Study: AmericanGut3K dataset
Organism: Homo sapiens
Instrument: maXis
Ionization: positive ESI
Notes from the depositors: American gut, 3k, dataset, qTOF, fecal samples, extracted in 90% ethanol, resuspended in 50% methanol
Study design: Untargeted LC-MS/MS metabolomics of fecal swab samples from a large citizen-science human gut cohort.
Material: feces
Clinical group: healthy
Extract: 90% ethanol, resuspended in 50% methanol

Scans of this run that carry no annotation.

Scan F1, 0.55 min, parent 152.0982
m/e | 89.060 | 133.084 | 107.067 | 146.032 | 152.099 | 128.970 | 125.023 | 117.037 | 136.015 | 107.044 | 142.032 | 90.063 | 135.030
int | 100 | 22 | 20 | 11 | 11 | 10 | 8 | 7 | 7 | 7 | 6 | 6 | 6

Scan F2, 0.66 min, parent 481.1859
m/e | 481.193 | 261.093 | 227.090 | 232.086 | 318.122 | 403.918 | 448.146 | 188.971 | 359.036 | 417.093 | 448.052 | 392.210 | 393.966 | 478.197 | 461.234 | 361.122 | 427.189 | 314.153 | 386.086 | 455.901 | 391.155 | 479.189 | 278.878
int | 100 | 13 | 12 | 11 | 11 | 9 | 9 | 8 | 8 | 8 | 8 | 8 | 8 | 7 | 7 | 7 | 7 | 6 | 6 | 6 | 6 | 5 | 5

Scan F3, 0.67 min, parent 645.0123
m/e | 643.243 | 207.994 | 401.278 | 151.982 | 345.027 | 618.843 | 645.003 | 273.136 | 367.704 | 190.990 | 261.023 | 564.036 | 404.987 | 531.040 | 283.092 | 171.014 | 574.861 | 393.130 | 435.032 | 263.094 | 475.106 | 567.990 | 581.746 | 434.085 | 486.029 | 364.986 | 439.191 | 331.971
int | 100 | 23 | 21 | 15 | 15 | 14 | 14 | 13 | 13 | 13 | 12 | 12 | 11 | 11 | 11 | 11 | 11 | 10 | 10 | 9 | 9 | 9 | 9 | 8 | 8 | 8 | 8 | 7

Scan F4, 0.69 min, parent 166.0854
m/e | 120.082 | 166.086 | 121.082 | 149.060 | 124.054 | 84.960 | 162.009 | 131.051 | 142.969 | 103.046 | 148.084 | 107.049
int | 100 | 74 | 23 | 16 | 12 | 9 | 8 | 8 | 7 | 7 | 6 | 5

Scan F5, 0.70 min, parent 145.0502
m/e | 126.037 | 113.029 | 104.008 | 80.052 | 113.962 | 142.018 | 84.959 | 114.031
int | 100 | 94 | 87 | 34 | 30 | 28 | 21 | 18

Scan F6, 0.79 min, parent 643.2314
m/e | 480.123 | 572.549 | 560.023 | 370.049 | 602.036 | 206.073 | 491.965 | 188.065 | 299.043 | 362.072 | 444.940 | 368.902 | 546.848 | 280.025 | 403.118 | 478.803 | 368.134 | 424.146 | 166.087 | 298.104 | 324.108 | 382.224 | 363.120 | 393.973 | 407.155 | 458.018 | 303.079 | 373.975
int | 100 | 95 | 92 | 87 | 87 | 84 | 82 | 79 | 79 | 79 | 74 | 68 | 68 | 66 | 66 | 66 | 63 | 63 | 61 | 61 | 61 | 58 | 55 | 55 | 53 | 53 | 50 | 50

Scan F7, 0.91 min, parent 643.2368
m/e | 643.242 | 330.103 | 185.084 | 542.239 | 411.119 | 425.186 | 458.112 | 275.083 | 463.182 | 481.193 | 161.042 | 202.051 | 257.094 | 276.900 | 364.126 | 574.998 | 524.177 | 327.119 | 424.158 | 440.025 | 622.014 | 582.744 | 600.017 | 626.231 | 335.094 | 407.137 | 561.800
int | 100 | 12 | 11 | 11 | 9 | 8 | 8 | 7 | 7 | 7 | 7 | 7 | 7 | 7 | 7 | 6 | 6 | 6 | 6 | 6 | 6 | 5 | 5 | 5 | 5 | 5 | 5

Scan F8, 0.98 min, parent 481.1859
m/e | 481.191 | 421.169 | 194.243 | 377.112 | 233.107 | 463.177 | 164.066 | 205.068 | 190.044 | 244.024 | 407.924 | 478.173 | 395.120 | 437.096 | 168.061 | 143.071 | 451.079 | 461.167 | 80.949 | 324.093 | 245.000 | 126.052 | 236.935 | 237.073 | 465.285 | 195.149 | 423.173
int | 100 | 4 | 3 | 3 | 3 | 3 | 2 | 2 | 2 | 2 | 2 | 2 | 2 | 2 | 2 | 2 | 2 | 2 | 2 | 2 | 2 | 2 | 2 | 2 | 2 | 2 | 1

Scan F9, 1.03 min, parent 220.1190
m/e | 220.118 | 90.056 | 202.110 | 184.095 | 116.033 | 203.116 | 103.074 | 124.074 | 87.082 | 202.046 | 128.988 | 85.063 | 184.050 | 126.041 | 132.099 | 149.130 | 173.132 | 201.115 | 142.088 | 98.017 | 163.059 | 91.060 | 100.030 | 166.089 | 168.033 | 190.958
int | 100 | 36 | 12 | 4 | 4 | 4 | 3 | 3 | 3 | 3 | 3 | 2 | 2 | 2 | 2 | 2 | 2 | 2 | 2 | 2 | 2 | 2 | 2 | 2 | 2 | 2

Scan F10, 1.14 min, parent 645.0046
m/e | 643.234 | 645.005 | 187.049 | 551.143 | 242.077 | 242.094 | 302.155 | 461.045 | 357.943 | 389.145 | 436.851 | 465.178 | 425.181 | 642.038 | 305.086 | 507.698 | 618.071 | 429.039 | 491.756
int | 100 | 45 | 28 | 23 | 20 | 20 | 18 | 18 | 17 | 17 | 17 | 16 | 15 | 15 | 14 | 13 | 13 | 12 | 12

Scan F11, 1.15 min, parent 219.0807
m/e | 217.106 | 202.105 | 90.052 | 184.098 | 194.863 | 149.041 | 124.080 | 98.023 | 117.076 | 123.017 | 142.085 | 156.997
int | 100 | 50 | 29 | 29 | 17 | 13 | 11 | 10 | 10 | 10 | 10 | 10

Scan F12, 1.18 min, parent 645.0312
m/e | 643.238 | 546.359 | 319.389 | 332.999 | 194.976 | 533.157 | 189.126 | 470.747 | 583.011 | 213.045 | 464.965 | 485.953 | 312.851 | 410.121 | 522.975 | 182.118 | 474.697 | 602.040 | 604.154 | 155.071 | 251.024 | 299.854 | 191.984 | 214.063 | 569.101 | 305.082 | 435.064 | 495.115
int | 100 | 54 | 36 | 36 | 31 | 30 | 29 | 29 | 29 | 28 | 27 | 27 | 26 | 26 | 26 | 25 | 25 | 25 | 25 | 24 | 24 | 24 | 22 | 21 | 21 | 20 | 20 | 18

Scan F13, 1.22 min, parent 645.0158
m/e | 645.007 | 643.243 | 97.101 | 445.063 | 455.378 | 512.494 | 378.114 | 392.894 | 642.252 | 481.439 | 409.167 | 635.791 | 473.044 | 423.128 | 363.897 | 433.084 | 504.940 | 601.161 | 616.164 | 628.074 | 640.094 | 189.161 | 486.844 | 642.805 | 626.227
int | 100 | 53 | 28 | 23 | 22 | 19 | 19 | 19 | 18 | 17 | 16 | 16 | 15 | 14 | 13 | 13 | 13 | 13 | 13 | 13 | 13 | 12 | 11 | 11 | 11

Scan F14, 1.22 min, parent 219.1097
m/e | 217.106 | 219.112 | 90.972 | 116.032 | 85.027 | 177.111 | 116.960
int | 100 | 57 | 13 | 11 | 10 | 8 | 7

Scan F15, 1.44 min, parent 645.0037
m/e | 643.245 | 525.037 | 517.008 | 530.841 | 376.102 | 384.183 | 437.089 | 484.763 | 246.921 | 370.010 | 483.888 | 259.026 | 536.262 | 622.048
int | 100 | 48 | 44 | 40 | 31 | 30 | 29 | 29 | 26 | 26 | 24 | 21 | 21 | 19

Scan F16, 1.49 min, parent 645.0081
m/e | 645.012 | 643.241 | 550.471 | 163.060 | 142.065 | 396.905 | 454.535 | 489.997 | 492.929 | 503.885 | 508.874 | 606.907 | 221.126 | 371.965 | 603.018 | 549.028 | 379.999 | 395.920 | 497.952 | 643.004
int | 100 | 70 | 23 | 19 | 19 | 18 | 17 | 17 | 15 | 15 | 14 | 14 | 13 | 13 | 13 | 12 | 11 | 11 | 11 | 11

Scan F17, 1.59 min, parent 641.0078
m/e | 602.011 | 641.007 | 451.041 | 430.785 | 143.073 | 428.093 | 179.048 | 330.106 | 447.968 | 286.050 | 279.136 | 472.462 | 119.044 | 407.144 | 422.886 | 129.075 | 438.831 | 480.090 | 386.803 | 245.012 | 378.952 | 391.968 | 410.359 | 538.925 | 542.006 | 607.110
int | 100 | 74 | 69 | 63 | 57 | 56 | 54 | 50 | 50 | 46 | 44 | 44 | 43 | 43 | 41 | 39 | 39 | 37 | 35 | 33 | 33 | 33 | 33 | 33 | 31 | 30

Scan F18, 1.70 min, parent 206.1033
m/e | 188.071 | 146.060 | 144.081 | 170.058 | 189.073 | 159.091 | 118.064 | 117.058 | 146.114 | 162.053 | 115.054 | 132.074 | 155.066 | 161.000 | 190.074
int | 100 | 56 | 29 | 16 | 16 | 15 | 14 | 8 | 5 | 5 | 5 | 4 | 4 | 4 | 4

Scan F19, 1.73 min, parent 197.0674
m/e | 197.066 | 140.048 | 141.052 | 175.203 | 158.004 | 139.074 | 174.971 | 166.020 | 183.059 | 142.970 | 161.129 | 188.972 | 178.914 | 191.964 | 170.848
int | 100 | 25 | 11 | 11 | 10 | 9 | 9 | 9 | 8 | 8 | 7 | 6 | 5 | 5 | 5

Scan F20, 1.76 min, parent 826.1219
m/e | 622.031 | 188.071 | 624.050 | 205.096 | 621.923 | 149.142 | 405.033 | 416.144 | 484.051 | 430.937 | 468.963 | 623.046 | 309.961 | 436.985 | 312.915 | 558.007 | 148.961 | 476.003 | 383.151 | 637.679 | 561.065 | 742.133 | 481.185 | 511.117 | 565.115 | 391.979 | 717.124 | 539.994
int | 100 | 31 | 12 | 11 | 9 | 8 | 8 | 8 | 8 | 8 | 8 | 7 | 7 | 7 | 7 | 7 | 7 | 7 | 6 | 6 | 6 | 6 | 6 | 6 | 6 | 6 | 6 | 5

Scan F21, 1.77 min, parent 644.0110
m/e | 644.011 | 515.015 | 640.934 | 187.028 | 641.169 | 407.150 | 483.105 | 160.052 | 349.014 | 381.201 | 597.929 | 183.084 | 306.153 | 524.422 | 640.968 | 309.010 | 345.005 | 414.904 | 563.016 | 296.941 | 602.016 | 313.937 | 463.115 | 481.214 | 641.224 | 285.978 | 425.129 | 622.997
int | 100 | 11 | 11 | 10 | 10 | 9 | 9 | 9 | 8 | 8 | 8 | 8 | 8 | 8 | 8 | 7 | 7 | 7 | 7 | 7 | 7 | 6 | 6 | 6 | 6 | 6 | 6 | 6

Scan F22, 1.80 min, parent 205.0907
m/e | 188.071 | 146.060 | 189.073 | 118.065 | 144.082 | 132.082
int | 100 | 21 | 13 | 11 | 10 | 7

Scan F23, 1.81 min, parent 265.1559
m/e | 265.155 | 165.102 | 212.119 | 256.187 | 136.931 | 132.983 | 216.048 | 124.066 | 207.206 | 222.947 | 223.088 | 155.072 | 104.945 | 202.052 | 229.041
int | 100 | 27 | 7 | 6 | 6 | 5 | 5 | 5 | 5 | 5 | 4 | 4 | 4 | 4 | 4

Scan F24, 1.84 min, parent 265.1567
m/e | 265.156 | 165.101 | 248.108 | 204.086 | 123.091 | 110.076 | 202.054 | 178.120 | 183.118 | 211.986 | 173.020 | 160.095 | 162.086 | 223.985 | 259.020 | 247.051 | 188.136 | 225.029
int | 100 | 21 | 5 | 5 | 5 | 4 | 3 | 3 | 3 | 3 | 3 | 3 | 3 | 3 | 3 | 2 | 2 | 2

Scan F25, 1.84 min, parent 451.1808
m/e | 451.180 | 405.218 | 364.884 | 433.169 | 242.996 | 349.110 | 182.973 | 151.029 | 345.157 | 129.055 | 216.085 | 196.004 | 205.069 | 381.096 | 409.228 | 234.044 | 353.913 | 448.183 | 301.122
int | 100 | 11 | 9 | 7 | 6 | 6 | 6 | 5 | 5 | 5 | 5 | 4 | 4 | 4 | 4 | 4 | 4 | 4 | 3

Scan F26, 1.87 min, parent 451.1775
m/e | 451.177 | 391.166 | 227.084 | 306.073 | 396.436 | 170.141 | 216.105 | 436.208 | 271.137 | 335.050 | 398.120 | 189.120 | 258.003 | 145.057 | 251.811 | 336.161 | 360.856 | 291.997 | 297.009 | 321.083 | 433.174 | 228.081 | 374.166 | 140.046 | 308.854 | 295.132 | 231.248
int | 100 | 12 | 10 | 10 | 10 | 9 | 9 | 8 | 8 | 8 | 8 | 7 | 7 | 6 | 6 | 6 | 6 | 6 | 6 | 6 | 6 | 5 | 5 | 5 | 5 | 5 | 4

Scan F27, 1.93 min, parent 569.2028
m/e | 569.204 | 440.663 | 465.167 | 551.191 | 396.151 | 311.126 | 251.061 | 393.296 | 97.030 | 152.081 | 436.005 | 444.986 | 567.183 | 391.112 | 395.142 | 140.068 | 218.931 | 316.041 | 567.067 | 354.154 | 85.027 | 235.115 | 363.978 | 220.025 | 255.095 | 505.892 | 381.051 | 453.011
int | 100 | 11 | 10 | 10 | 10 | 9 | 9 | 9 | 9 | 9 | 8 | 8 | 8 | 8 | 8 | 7 | 7 | 7 | 7 | 7 | 6 | 6 | 6 | 5 | 5 | 5 | 5 | 5

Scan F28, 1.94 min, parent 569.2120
m/e | 569.207 | 389.136 | 350.046 | 353.157 | 356.711 | 374.122 | 440.146 | 128.066 | 312.854 | 337.132 | 448.110 | 554.170 | 99.045 | 458.118 | 275.049 | 565.284 | 313.201 | 543.624 | 275.011 | 390.158 | 407.108 | 86.006 | 361.091 | 514.101 | 254.080 | 393.072 | 395.012 | 321.117
int | 100 | 14 | 13 | 13 | 11 | 11 | 11 | 10 | 10 | 10 | 10 | 9 | 8 | 8 | 8 | 8 | 8 | 8 | 7 | 7 | 7 | 7 | 6 | 6 | 6 | 6 | 6 | 6

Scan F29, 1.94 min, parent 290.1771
m/e | 290.178 | 220.074 | 190.127 | 101.058 | 258.138 | 282.034 | 188.955 | 203.110 | 174.910 | 225.003 | 231.094 | 132.100 | 284.948 | 154.086 | 271.137 | 233.067 | 158.078 | 271.054
int | 100 | 24 | 23 | 21 | 15 | 15 | 15 | 13 | 12 | 12 | 11 | 11 | 11 | 10 | 9 | 8 | 8 | 7

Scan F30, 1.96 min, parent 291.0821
m/e | 289.178 | 291.084 | 289.089 | 189.122 | 287.845 | 258.155 | 189.972 | 136.025 | 268.097 | 271.169 | 94.065 | 102.062 | 226.993 | 227.048 | 231.084 | 247.177 | 266.095 | 116.071 | 146.939 | 121.065 | 162.050 | 100.023 | 153.104 | 169.101 | 207.061 | 217.071 | 262.980 | 115.008
int | 100 | 35 | 14 | 14 | 9 | 8 | 8 | 8 | 7 | 7 | 6 | 6 | 6 | 6 | 5 | 5 | 5 | 5 | 5 | 5 | 5 | 4 | 4 | 4 | 4 | 4 | 4 | 4

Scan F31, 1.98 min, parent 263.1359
m/e | 261.131 | 263.136
int | 100 | 28

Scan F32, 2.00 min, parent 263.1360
m/e | 261.131 | 263.136
int | 100 | 25

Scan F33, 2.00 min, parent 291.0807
m/e | 289.088 | 291.081 | 289.181 | 203.056 | 271.112 | 221.069 | 226.104 | 284.107 | 222.014 | 116.962 | 204.070 | 206.025 | 246.137 | 239.028 | 113.117 | 117.967 | 237.101 | 269.086 | 239.076 | 133.015 | 174.001 | 237.291 | 211.808 | 213.020 | 248.000 | 275.140 | 251.193 | 178.998
int | 100 | 65 | 25 | 24 | 21 | 13 | 10 | 10 | 9 | 9 | 9 | 8 | 8 | 8 | 8 | 7 | 7 | 7 | 7 | 7 | 7 | 7 | 6 | 6 | 6 | 6 | 6 | 6

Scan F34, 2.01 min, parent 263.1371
m/e | 261.131 | 263.137
int | 100 | 29

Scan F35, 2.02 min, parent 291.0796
m/e | 289.091 | 246.031 | 267.950 | 133.015 | 274.120 | 85.090 | 229.104 | 221.071
int | 100 | 6 | 5 | 5 | 5 | 5 | 5 | 4

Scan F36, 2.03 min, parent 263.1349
m/e | 261.130 | 263.134
int | 100 | 24

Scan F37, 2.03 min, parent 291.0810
m/e | 289.088 | 195.050 | 251.084 | 231.085 | 93.889 | 166.066 | 188.037 | 289.179 | 133.076 | 207.054 | 133.013 | 84.079 | 283.087 | 95.048 | 163.025 | 189.118 | 126.026 | 204.008 | 210.880 | 218.982 | 177.040 | 159.035 | 234.015 | 240.996 | 260.104 | 96.087 | 228.122 | 265.100
int | 100 | 13 | 11 | 9 | 8 | 7 | 7 | 7 | 7 | 7 | 6 | 6 | 6 | 6 | 6 | 5 | 5 | 5 | 5 | 5 | 5 | 5 | 4 | 4 | 4 | 4 | 4 | 4

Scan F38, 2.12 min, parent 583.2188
m/e | 583.221 | 451.106 | 526.498 | 464.220 | 227.090 | 407.149 | 486.142 | 127.069 | 217.039 | 459.232 | 115.041 | 145.060 | 500.463 | 155.066 | 499.119 | 331.011 | 398.089 | 348.141 | 140.064 | 187.076 | 175.099 | 181.064 | 203.023 | 405.170 | 489.141 | 128.965 | 141.023 | 437.113
int | 100 | 8 | 6 | 6 | 5 | 5 | 5 | 5 | 5 | 5 | 5 | 5 | 5 | 5 | 5 | 5 | 5 | 4 | 4 | 4 | 4 | 4 | 4 | 4 | 4 | 4 | 4 | 4

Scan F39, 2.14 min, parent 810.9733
m/e | 188.091 | 170.082 | 218.069 | 608.228 | 138.057 | 128.071 | 421.141 | 126.056 | 609.228 | 405.150 | 608.732 | 146.081 | 171.079 | 236.081 | 423.163 | 683.311 | 183.080 | 205.109 | 422.157 | 510.078 | 98.062 | 154.055 | 748.598 | 205.084 | 189.090 | 206.108 | 245.064 | 569.153
int | 100 | 58 | 54 | 53 | 48 | 46 | 31 | 27 | 27 | 20 | 19 | 17 | 16 | 16 | 14 | 13 | 12 | 12 | 11 | 11 | 11 | 11 | 11 | 10 | 10 | 10 | 10 | 10

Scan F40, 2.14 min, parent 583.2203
m/e | 583.221 | 403.174 | 260.068 | 140.066 | 179.073 | 510.000 | 526.235 | 130.034 | 223.035 | 565.232 | 440.135 | 231.011 | 332.043 | 478.048 | 569.126 | 155.070 | 159.062 | 421.257 | 198.024 | 300.103 | 475.269 | 215.040 | 229.107 | 375.077 | 371.242 | 557.997 | 205.041 | 483.123
int | 100 | 13 | 10 | 9 | 9 | 9 | 9 | 9 | 9 | 8 | 8 | 8 | 8 | 8 | 8 | 7 | 7 | 7 | 7 | 7 | 7 | 7 | 6 | 6 | 6 | 6 | 6 | 6

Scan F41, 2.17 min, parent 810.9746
m/e | 188.092 | 170.081 | 138.056 | 608.229 | 218.065 | 168.068 | 146.082 | 608.736 | 421.144 | 405.153 | 143.071 | 221.101 | 243.079 | 126.056 | 609.227 | 204.090 | 810.963 | 128.071 | 424.166
int | 100 | 40 | 25 | 24 | 22 | 13 | 11 | 9 | 8 | 8 | 7 | 6 | 6 | 6 | 6 | 5 | 5 | 5 | 5

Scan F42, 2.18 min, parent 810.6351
m/e | 188.092 | 170.082 | 128.069 | 138.053 | 608.220 | 143.071 | 200.060 | 405.148 | 204.091 | 206.117 | 609.236 | 421.136 | 203.091 | 168.062 | 189.087 | 422.140 | 472.142 | 85.029 | 609.115 | 80.980 | 261.138 | 650.194 | 204.071 | 111.043 | 261.034 | 497.687 | 182.050 | 222.102
int | 100 | 66 | 48 | 38 | 31 | 24 | 21 | 17 | 16 | 16 | 16 | 15 | 14 | 14 | 13 | 12 | 11 | 10 | 10 | 9 | 9 | 9 | 9 | 8 | 8 | 8 | 8 | 8

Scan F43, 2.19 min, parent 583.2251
m/e | 583.222 | 325.101 | 177.029 | 527.268 | 191.084 | 120.082 | 213.023 | 539.200 | 231.041 | 230.037 | 382.177 | 471.476 | 565.212 | 516.731 | 296.044 | 403.157 | 434.127 | 509.556 | 320.087 | 332.941 | 581.290 | 379.123 | 421.165 | 433.151 | 184.068 | 244.031 | 286.221 | 258.159
int | 100 | 10 | 9 | 9 | 7 | 7 | 6 | 6 | 6 | 6 | 6 | 6 | 6 | 5 | 5 | 5 | 5 | 5 | 5 | 5 | 5 | 5 | 5 | 4 | 4 | 4 | 4 | 4

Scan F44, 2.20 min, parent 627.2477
m/e | 624.034 | 627.247 | 623.042 | 625.038 | 434.142 | 479.993 | 186.076 | 170.079 | 541.988 | 182.968 | 333.081 | 113.060 | 138.048 | 206.971 | 246.931 | 605.178 | 210.073 | 315.116 | 140.064 | 333.945 | 406.108 | 143.071 | 402.126 | 509.116 | 272.972 | 293.036 | 363.002 | 418.000
int | 100 | 89 | 13 | 12 | 10 | 8 | 8 | 8 | 7 | 7 | 7 | 6 | 6 | 6 | 6 | 6 | 6 | 6 | 6 | 5 | 5 | 5 | 5 | 5 | 5 | 5 | 5 | 5

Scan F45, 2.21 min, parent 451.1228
m/e | 451.121 | 331.172 | 449.194 | 195.077 | 116.072 | 142.943 | 436.225 | 185.051 | 223.070 | 143.066 | 249.079 | 341.238 | 144.073 | 210.047 | 211.146 | 304.124 | 405.082 | 445.230 | 247.058 | 273.034 | 435.191 | 359.137 | 112.111 | 222.064 | 270.154 | 377.832 | 322.127 | 325.052
int | 100 | 17 | 13 | 13 | 9 | 8 | 8 | 7 | 6 | 6 | 6 | 5 | 5 | 5 | 5 | 5 | 5 | 5 | 4 | 4 | 4 | 4 | 4 | 4 | 4 | 4 | 4 | 4

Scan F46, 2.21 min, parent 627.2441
m/e | 624.031 | 627.247 | 625.039 | 247.935 | 246.935 | 609.232 | 248.924 | 144.082 | 265.950 | 302.164 | 478.995 | 210.931 | 623.847 | 388.140 | 289.075 | 395.971 | 434.003 | 549.197 | 589.359 | 610.235 | 147.081 | 214.924 | 331.958 | 333.952 | 161.111 | 214.992 | 244.049 | 259.052
int | 100 | 72 | 18 | 10 | 10 | 9 | 7 | 7 | 7 | 6 | 6 | 6 | 6 | 5 | 5 | 5 | 5 | 5 | 5 | 5 | 4 | 4 | 4 | 4 | 4 | 4 | 4 | 4

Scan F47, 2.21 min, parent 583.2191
m/e | 583.221 | 565.214 | 231.045 | 509.711 | 460.107 | 118.034 | 562.756 | 155.070 | 168.073 | 304.069 | 191.092 | 201.084 | 245.933 | 170.051 | 193.100 | 348.200 | 295.026 | 136.067 | 379.124 | 401.078 | 353.145 | 147.117 | 454.145 | 140.068 | 449.548 | 159.064 | 278.110 | 419.999
int | 100 | 11 | 11 | 10 | 8 | 7 | 7 | 6 | 6 | 6 | 6 | 6 | 6 | 6 | 6 | 6 | 5 | 5 | 5 | 5 | 5 | 5 | 5 | 5 | 5 | 4 | 4 | 4

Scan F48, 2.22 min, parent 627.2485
m/e | 624.031 | 627.246 | 542.012 | 625.045 | 567.227 | 479.992 | 290.927 | 333.962 | 550.154 | 374.135 | 458.013 | 287.952 | 605.295 | 108.073 | 357.115 | 475.139 | 523.017 | 175.016 | 244.081 | 421.849 | 249.891 | 309.051 | 403.122 | 461.214 | 247.098 | 249.140 | 317.033 | 512.303
int | 100 | 76 | 21 | 17 | 14 | 9 | 9 | 9 | 8 | 8 | 8 | 8 | 8 | 7 | 7 | 7 | 7 | 7 | 7 | 6 | 6 | 6 | 6 | 6 | 6 | 6 | 6 | 6

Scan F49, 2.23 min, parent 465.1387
m/e | 465.135 | 195.118 | 156.102 | 239.085 | 133.092 | 161.115 | 382.126 | 404.105 | 120.010 | 309.125 | 438.151 | 287.141 | 242.109 | 264.125 | 284.116 | 209.117 | 253.085 | 112.107 | 347.031 | 463.155 | 120.081 | 257.095 | 158.092 | 315.040 | 376.173 | 445.237 | 220.144 | 269.069
int | 100 | 14 | 12 | 11 | 11 | 10 | 9 | 9 | 9 | 9 | 9 | 9 | 8 | 8 | 8 | 8 | 8 | 7 | 7 | 7 | 7 | 7 | 7 | 7 | 7 | 7 | 6 | 6

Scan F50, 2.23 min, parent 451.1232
m/e | 451.124 | 331.172 | 321.123 | 437.211 | 437.146 | 243.119 | 337.700 | 371.171 | 316.113 | 188.050 | 83.086 | 212.099 | 390.109 | 255.035 | 427.288 | 89.059 | 266.130 | 217.055 | 167.079 | 218.998 | 155.065 | 166.050 | 208.091 | 223.145 | 341.241 | 358.132 | 238.134 | 252.117
int | 100 | 12 | 10 | 9 | 9 | 8 | 8 | 8 | 8 | 7 | 7 | 7 | 7 | 7 | 7 | 6 | 6 | 6 | 6 | 6 | 6 | 6 | 6 | 6 | 6 | 6 | 5 | 5

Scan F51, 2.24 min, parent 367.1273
m/e | 321.122 | 251.081 | 277.095 | 233.070 | 322.123 | 187.034 | 365.175 | 259.093 | 171.151 | 234.086 | 207.112 | 206.084 | 270.116 | 163.025 | 145.022 | 208.113 | 180.043 | 105.053 | 189.042 | 156.070 | 351.270 | 117.089 | 157.070 | 117.049 | 211.068 | 253.745
int | 100 | 35 | 20 | 16 | 15 | 12 | 12 | 8 | 7 | 7 | 6 | 6 | 6 | 5 | 5 | 5 | 5 | 5 | 5 | 5 | 5 | 4 | 4 | 4 | 4 | 4
